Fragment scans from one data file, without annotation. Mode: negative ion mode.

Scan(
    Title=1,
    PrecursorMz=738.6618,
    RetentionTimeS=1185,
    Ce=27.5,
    peakList=[(89.024, 999), (98.334, 133)]
)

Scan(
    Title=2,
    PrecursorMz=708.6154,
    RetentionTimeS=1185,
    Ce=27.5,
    peakList=[(57.976, 999)]
)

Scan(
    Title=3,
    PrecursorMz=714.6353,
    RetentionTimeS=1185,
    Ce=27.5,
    peakList=[(61.988, 999), (98.335, 289), (102.957, 247)]
)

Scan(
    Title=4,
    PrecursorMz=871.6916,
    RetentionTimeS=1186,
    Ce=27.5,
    peakList=[(78.959, 722), (98.335, 999), (112.986, 859)]
)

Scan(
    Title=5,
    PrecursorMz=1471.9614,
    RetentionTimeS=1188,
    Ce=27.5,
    peakList=[(152.996, 227), (254.944, 38), (279.201, 34), (279.233, 999), (280.236, 87), (281.248, 210), (415.226, 39), (853.437, 63), (855.448, 63), (1471.958, 393)]
)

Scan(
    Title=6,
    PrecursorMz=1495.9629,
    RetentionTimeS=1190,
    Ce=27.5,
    peakList=[(279.233, 999)]
)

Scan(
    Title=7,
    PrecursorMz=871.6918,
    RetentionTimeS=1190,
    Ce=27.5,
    peakList=[(78.959, 729), (98.337, 721), (112.986, 999)]
)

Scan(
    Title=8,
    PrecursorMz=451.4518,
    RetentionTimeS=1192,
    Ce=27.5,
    peakList=[(98.337, 236), (451.452, 999)]
)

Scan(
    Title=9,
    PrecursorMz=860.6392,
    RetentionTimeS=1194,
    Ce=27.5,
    peakList=[(78.959, 517), (112.986, 999), (248.960, 370)]
)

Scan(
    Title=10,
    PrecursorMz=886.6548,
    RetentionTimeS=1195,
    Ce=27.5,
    peakList=[(98.332, 999)]
)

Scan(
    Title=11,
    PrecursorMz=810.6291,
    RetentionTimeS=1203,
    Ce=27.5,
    peakList=[(115.921, 999), (158.976, 605)]
)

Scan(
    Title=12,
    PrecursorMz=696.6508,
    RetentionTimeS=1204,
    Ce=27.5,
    peakList=[(98.335, 999), (650.642, 997)]
)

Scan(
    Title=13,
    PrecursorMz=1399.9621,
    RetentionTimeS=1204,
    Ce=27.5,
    peakList=[(152.996, 999), (227.202, 632), (279.233, 808), (281.248, 836)]
)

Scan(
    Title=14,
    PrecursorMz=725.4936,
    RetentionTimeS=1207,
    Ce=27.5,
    peakList=[(61.988, 568), (112.986, 999), (248.960, 481)]
)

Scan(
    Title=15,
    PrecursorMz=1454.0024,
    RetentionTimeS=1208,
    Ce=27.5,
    peakList=[(152.996, 723), (279.233, 999), (280.236, 695), (281.247, 530), (282.252, 227)]
)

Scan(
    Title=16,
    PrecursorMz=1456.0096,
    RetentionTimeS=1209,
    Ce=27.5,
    peakList=[(152.995, 999), (279.232, 869), (280.236, 841)]
)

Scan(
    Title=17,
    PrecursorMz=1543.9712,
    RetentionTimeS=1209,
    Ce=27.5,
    peakList=[(279.233, 559), (1475.968, 999)]
)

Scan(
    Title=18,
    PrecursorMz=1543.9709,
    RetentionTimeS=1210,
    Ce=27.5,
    peakList=[(279.233, 637), (1475.977, 999)]
)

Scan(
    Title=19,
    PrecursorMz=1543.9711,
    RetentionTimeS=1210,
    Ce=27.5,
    peakList=[(279.233, 807), (1475.966, 999)]
)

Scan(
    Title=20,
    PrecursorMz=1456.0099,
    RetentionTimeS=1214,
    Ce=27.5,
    peakList=[(152.996, 640), (279.232, 999), (280.235, 955)]
)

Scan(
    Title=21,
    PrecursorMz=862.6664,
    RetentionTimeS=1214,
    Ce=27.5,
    peakList=[(61.988, 999), (98.337, 445)]
)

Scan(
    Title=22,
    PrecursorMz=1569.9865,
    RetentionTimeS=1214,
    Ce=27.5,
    peakList=[(1501.997, 999)]
)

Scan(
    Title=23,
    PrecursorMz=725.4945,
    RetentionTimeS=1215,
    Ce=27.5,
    peakList=[(61.988, 999), (112.986, 251), (248.960, 117), (279.232, 93)]
)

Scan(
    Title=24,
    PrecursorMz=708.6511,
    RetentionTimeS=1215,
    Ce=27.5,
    peakList=[(98.337, 999), (662.642, 565)]
)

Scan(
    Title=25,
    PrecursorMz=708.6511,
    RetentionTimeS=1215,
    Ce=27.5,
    peakList=[(98.332, 999), (98.339, 709)]
)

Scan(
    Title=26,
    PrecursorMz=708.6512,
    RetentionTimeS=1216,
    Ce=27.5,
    peakList=[(406.405, 901), (662.645, 999)]
)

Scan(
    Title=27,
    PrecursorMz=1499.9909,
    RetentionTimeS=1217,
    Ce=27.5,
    peakList=[(152.996, 323), (279.233, 999), (280.236, 145), (281.248, 287), (307.264, 226), (881.465, 117), (1499.991, 522)]
)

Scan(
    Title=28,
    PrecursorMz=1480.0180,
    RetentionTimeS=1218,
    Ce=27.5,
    peakList=[(152.996, 667), (279.232, 999), (280.236, 720)]
)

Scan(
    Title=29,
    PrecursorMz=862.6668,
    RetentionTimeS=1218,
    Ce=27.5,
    peakList=[(61.988, 999), (98.335, 444)]
)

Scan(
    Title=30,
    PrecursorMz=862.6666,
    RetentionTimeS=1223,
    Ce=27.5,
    peakList=[(61.988, 999), (98.337, 440)]
)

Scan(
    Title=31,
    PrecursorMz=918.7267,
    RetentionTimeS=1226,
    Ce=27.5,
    peakList=[(112.986, 736), (255.232, 886), (279.233, 999), (280.236, 398)]
)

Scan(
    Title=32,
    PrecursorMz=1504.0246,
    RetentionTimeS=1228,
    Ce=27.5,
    peakList=[(152.996, 458), (279.233, 999), (307.264, 450)]
)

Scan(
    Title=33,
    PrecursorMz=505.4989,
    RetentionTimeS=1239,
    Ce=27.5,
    peakList=[(505.500, 999)]
)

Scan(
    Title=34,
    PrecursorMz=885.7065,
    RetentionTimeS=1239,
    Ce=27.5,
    peakList=[(78.959, 544), (98.334, 999)]
)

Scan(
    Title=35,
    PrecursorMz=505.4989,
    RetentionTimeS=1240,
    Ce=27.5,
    peakList=[(505.498, 999)]
)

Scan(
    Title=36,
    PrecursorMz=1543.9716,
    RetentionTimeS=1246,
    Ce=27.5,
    peakList=[(1475.944, 999)]
)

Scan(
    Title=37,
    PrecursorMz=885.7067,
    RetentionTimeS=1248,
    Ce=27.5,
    peakList=[(78.959, 992), (98.336, 999)]
)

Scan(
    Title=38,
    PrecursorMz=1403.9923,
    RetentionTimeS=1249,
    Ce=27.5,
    peakList=[(98.334, 617), (255.232, 999)]
)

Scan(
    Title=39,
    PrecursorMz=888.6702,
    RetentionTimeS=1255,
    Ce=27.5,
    peakList=[(98.332, 962), (98.339, 999)]
)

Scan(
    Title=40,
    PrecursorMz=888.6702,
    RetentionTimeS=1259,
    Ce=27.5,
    peakList=[(98.337, 999), (255.232, 779)]
)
